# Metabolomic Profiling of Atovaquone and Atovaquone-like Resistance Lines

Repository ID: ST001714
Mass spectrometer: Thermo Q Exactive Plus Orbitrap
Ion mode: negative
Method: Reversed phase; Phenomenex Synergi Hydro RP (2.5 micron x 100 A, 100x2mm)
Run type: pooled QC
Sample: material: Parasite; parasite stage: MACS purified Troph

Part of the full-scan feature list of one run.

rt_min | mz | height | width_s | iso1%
14.52 | 327.198 | 1.6e6 | 6 | 16
14.52 | 205.105 | 1.5e6 | 10 | -
14.52 | 203.110 | 1.3e6 | 15 | -
14.53 | 159.102 | 1.7e8 | 9 | 9
14.53 | 319.213 | 1.1e7 | 7 | 18
14.56 | 457.245 | 1.7e7 | 6 | 26
14.56 | 320.062 | 9.1e6 | 6 | 12
14.56 | 333.111 | 4.5e6 | 7 | 16
14.56 | 298.138 | 3.0e6 | 7 | 6
14.56 | 302.052 | 1.1e6 | 6 | 14
14.56 | 455.229 | 9.8e5 | 6 | -
14.59 | 358.159 | 7.4e6 | 7 | 10
14.59 | 157.087 | 6.5e6 | 12 | 8
14.59 | 385.187 | 1.2e6 | 7 | 22
14.60 | 165.019 | 7.3e6 | 6 | 9
14.60 | 155.072 | 4.9e6 | 8 | 8
14.60 | 121.029 | 1.6e6 | 7 | 7
14.64 | 286.239 | 4.7e6 | 8 | 18
14.64 | 388.271 | 1.3e6 | 15 | 25
14.65 | 187.097 | 1.1e6 | 13 | -
14.68 | 227.090 | 1.1e6 | 7 | 11
14.69 | 305.197 | 1.4e6 | 8 | 18
14.70 | 145.087 | 4.2e7 | 8 | 8
14.70 | 288.182 | 4.0e6 | 12 | 16
14.70 | 374.255 | 8.8e5 | 7 | 22
14.71 | 144.067 | 2.4e6 | 6 | 5
14.71 | 345.276 | 9.5e5 | 9 | 19
14.75 | 173.082 | 3.4e6 | 9 | 8
14.79 | 442.208 | 1.0e6 | 7 | 24
14.80 | 457.244 | 6.4e6 | 7 | 25
14.80 | 443.229 | 3.7e6 | 8 | 21
14.80 | 471.223 | 1.4e6 | 6 | 24
14.82 | 357.156 | 1.6e8 | 7 | 19
14.82 | 297.134 | 5.6e7 | 7 | 16
14.82 | 333.111 | 1.2e7 | 7 | 18
14.82 | 343.140 | 6.1e6 | 9 | 18
14.82 | 385.187 | 3.7e6 | 8 | 19
14.82 | 610.113 | 3.5e6 | 6 | 20
14.82 | 603.261 | 1.7e6 | 6 | 31
14.82 | 123.619 | 1.4e6 | 7 | -
14.82 | 360.130 | 1.4e6 | 8 | 13
14.82 | 439.159 | 1.0e6 | 9 | 19
14.83 | 304.553 | 2.4e6 | 6 | 25
14.87 | 359.125 | 8.3e5 | 6 | -
14.88 | 175.097 | 7.9e6 | 8 | 9
14.90 | 170.082 | 8.2e6 | 8 | 9
14.90 | 159.066 | 1.0e6 | 13 | 8
14.92 | 171.066 | 1.1e7 | 7 | 9
14.92 | 156.103 | 1.7e6 | 33 | 8
14.92 | 127.076 | 1.3e6 | 8 | 7
14.95 | 481.977 | 8.3e6 | 7 | 10
14.96 | 465.982 | 1.7e6 | 6 | 9
14.97 | 187.097 | 1.2e6 | 10 | 9
14.98 | 579.027 | 1.1e6 | 6 | 15
14.98 | 389.556 | 8.9e5 | 5 | 31
14.98 | 603.261 | 7.9e5 | 2 | 32
15.00 | 297.134 | 4.7e7 | 10 | 16
15.00 | 595.276 | 1.4e6 | 6 | 30
15.01 | 286.934 | 3.1e6 | 8 | 3
15.01 | 345.133 | 1.4e6 | 12 | 14
15.02 | 162.982 | 8.6e5 | 3 | -
15.04 | 166.975 | 4.1e6 | 5 | -
15.05 | 264.952 | 1.9e8 | 9 | 4
15.05 | 552.893 | 1.2e6 | 7 | 10
15.05 | 185.082 | 1.0e6 | 9 | 10
15.06 | 530.911 | 2.4e7 | 7 | 7
15.06 | 333.111 | 8.9e6 | 12 | 17
15.10 | 360.130 | 1.5e6 | 13 | 17
15.10 | 274.166 | 8.9e5 | 13 | -
15.11 | 244.155 | 4.3e6 | 7 | 12
15.11 | 388.945 | 1.3e6 | 7 | 7
15.12 | 748.921 | 2.8e6 | 4 | 15
15.15 | 482.961 | 3.8e7 | 8 | 10
15.15 | 402.995 | 2.1e6 | 7 | 10
15.15 | 154.124 | 9.5e5 | 9 | 10
15.15 | 744.084 | 8.9e5 | 6 | 25
15.16 | 521.983 | 6.2e6 | 9 | 10
15.16 | 771.948 | 2.3e6 | 5 | 13
15.17 | 246.941 | 2.1e6 | 6 | 3
15.24 | 505.988 | 1.0e8 | 11 | 13
15.24 | 426.022 | 2.9e6 | 9 | 10
15.24 | 335.099 | 9.2e5 | 8 | 14
15.25 | 480.982 | 7.7e6 | 8 | 11
15.29 | 288.182 | 2.3e6 | 21 | 16
15.29 | 264.137 | 9.7e5 | 12 | 15
15.30 | 527.970 | 2.1e6 | 16 | 10
15.39 | 489.994 | 2.4e6 | 10 | 10
15.40 | 187.098 | 1.7e6 | 9 | 11
15.40 | 275.069 | 1.1e6 | 5 | 12
15.40 | 186.114 | 8.3e5 | 11 | 10
15.50 | 286.239 | 1.1e7 | 7 | 17
15.50 | 141.017 | 3.5e6 | 11 | 5
15.51 | 217.003 | 8.7e5 | 15 | -
15.57 | 256.228 | 9.5e5 | 9 | 16
15.59 | 457.245 | 7.7e5 | 6 | 24
15.60 | 297.134 | 1.5e7 | 7 | 16
15.60 | 357.156 | 1.4e7 | 7 | 19
15.60 | 333.111 | 2.3e6 | 8 | 17
15.60 | 603.262 | 1.3e6 | 6 | 31
15.60 | 343.140 | 1.1e6 | 7 | 21
15.82 | 388.271 | 7.9e5 | 11 | 21
15.87 | 319.213 | 5.1e6 | 7 | 18
15.87 | 341.195 | 8.9e5 | 6 | 17
16.05 | 286.239 | 2.6e6 | 10 | 18
16.16 | 357.313 | 2.1e6 | 16 | 22
16.22 | 634.322 | 1.5e6 | 8 | 33
16.51 | 445.700 | 1.1e6 | 9 | 48
16.52 | 892.407 | 8.4e5 | 7 | 45
16.59 | 286.239 | 2.9e6 | 11 | 17
16.60 | 406.279 | 1.3e6 | 21 | 17
16.61 | 300.254 | 2.6e7 | 10 | 19
16.61 | 459.381 | 9.1e5 | 8 | 27
16.63 | 317.244 | 2.1e6 | 8 | 17
16.68 | 529.422 | 1.1e6 | 8 | 30
16.71 | 288.182 | 7.5e6 | 10 | 16
16.81 | 270.244 | 4.5e6 | 15 | 17
16.81 | 284.223 | 1.9e6 | 10 | 17
16.88 | 272.187 | 1.1e6 | 10 | 15
17.01 | 318.154 | 8.4e5 | 9 | 12
17.01 | 425.266 | 8.1e5 | 6 | 21
17.04 | 552.438 | 7.9e5 | 9 | 35
17.06 | 353.049 | 6.9e6 | 7 | 21
17.07 | 399.323 | 2.1e6 | 13 | 23
17.15 | 353.281 | 2.0e6 | 8 | 21
17.18 | 359.292 | 9.3e5 | 10 | 21
17.19 | 254.140 | 3.5e6 | 8 | 14
17.20 | 275.026 | 2.9e7 | 7 | 11
17.20 | 551.060 | 1.3e6 | 6 | 22
17.23 | 274.203 | 1.7e6 | 9 | -
17.26 | 270.244 | 3.3e6 | 7 | 17
17.33 | 441.334 | 1.2e6 | 9 | 26
17.34 | 385.271 | 9.7e5 | 10 | 23
17.35 | 436.319 | 2.8e6 | 7 | 25
17.36 | 469.292 | 3.7e6 | 7 | 25
17.36 | 308.148 | 3.2e6 | 12 | 15
17.36 | 331.173 | 1.1e6 | 16 | -
17.37 | 453.297 | 4.7e7 | 6 | 28
17.37 | 475.279 | 9.5e6 | 6 | 26
17.40 | 566.454 | 7.8e5 | 10 | 36
17.42 | 300.254 | 8.4e6 | 9 | 18
17.42 | 332.170 | 2.3e6 | 16 | -
17.42 | 253.156 | 1.9e6 | 6 | 12
17.42 | 455.312 | 1.2e6 | 10 | 26
17.42 | 584.287 | 8.5e5 | 5 | 36
17.42 | 417.156 | 1.7e6 | 6 | 26
17.51 | 340.213 | 1.1e6 | 10 | 19
17.62 | 282.208 | 2.5e6 | 7 | 17
17.63 | 342.229 | 9.7e5 | 8 | 20
17.70 | 343.260 | 1.3e6 | 11 | 22
17.71 | 300.254 | 1.7e7 | 8 | 18
17.71 | 406.279 | 1.1e6 | 7 | 19
17.73 | 401.339 | 1.1e6 | 11 | 23
17.74 | 298.203 | 1.7e6 | 8 | 18
17.78 | 284.259 | 3.8e7 | 8 | 19
17.78 | 346.277 | 4.2e6 | 8 | 17
17.78 | 569.526 | 1.2e6 | 5 | 34
17.78 | 366.263 | 1.2e6 | 9 | 21
17.78 | 390.284 | 1.1e6 | 9 | 17
17.78 | 345.281 | 9.3e5 | 8 | -
17.83 | 513.427 | 2.2e6 | 6 | 32
17.84 | 288.181 | 7.1e6 | 6 | 15
17.84 | 428.313 | 9.7e5 | 8 | 25
17.85 | 340.213 | 2.3e6 | 6 | 20
17.90 | 455.312 | 2.6e6 | 7 | 25
17.90 | 332.170 | 1.9e6 | 16 | 12
17.90 | 507.344 | 9.1e5 | 6 | 29
17.90 | 450.298 | 8.4e5 | 7 | 25
17.91 | 308.148 | 2.1e6 | 12 | 15
17.91 | 469.328 | 1.4e6 | 15 | 23
17.91 | 331.173 | 8.9e5 | 16 | 9
17.93 | 468.308 | 8.5e5 | 6 | 25
17.94 | 453.297 | 6.1e7 | 6 | 27
17.94 | 475.279 | 9.6e6 | 6 | 26
17.94 | 724.414 | 9.2e5 | 7 | 37
17.97 | 443.314 | 1.4e6 | 7 | 22
17.99 | 258.171 | 2.2e6 | 6 | 15
18.01 | 258.135 | 9.2e5 | 7 | 12
18.03 | 346.277 | 8.8e5 | 8 | 18
18.07 | 274.203 | 1.9e6 | 7 | 15
18.08 | 467.313 | 1.8e6 | 5 | 26
18.08 | 401.339 | 1.2e6 | 9 | 24
18.08 | 441.334 | 1.1e6 | 6 | 25
18.11 | 300.255 | 1.8e6 | 30 | 17
18.11 | 264.197 | 1.4e6 | 6 | 16
18.13 | 270.171 | 2.1e6 | 7 | 16
18.17 | 282.171 | 1.1e6 | 15 | 15
18.22 | 437.303 | 1.7e6 | 10 | 26
18.23 | 311.198 | 3.6e6 | 7 | 17
18.23 | 475.279 | 9.0e5 | 6 | 24
18.24 | 453.298 | 3.1e6 | 5 | 26
18.27 | 470.324 | 8.6e5 | 6 | 25
18.28 | 268.192 | 9.7e5 | 10 | 17
18.29 | 298.203 | 8.8e6 | 7 | 18
18.32 | 258.171 | 9.8e5 | 7 | 15
18.33 | 268.156 | 1.0e6 | 7 | 16
18.40 | 256.156 | 8.8e5 | 10 | 14
18.44 | 280.192 | 1.5e6 | 7 | 17
18.45 | 312.218 | 1.5e6 | 7 | 18
18.53 | 342.302 | 1.4e6 | 6 | 21
18.54 | 413.303 | 1.1e6 | 6 | 24
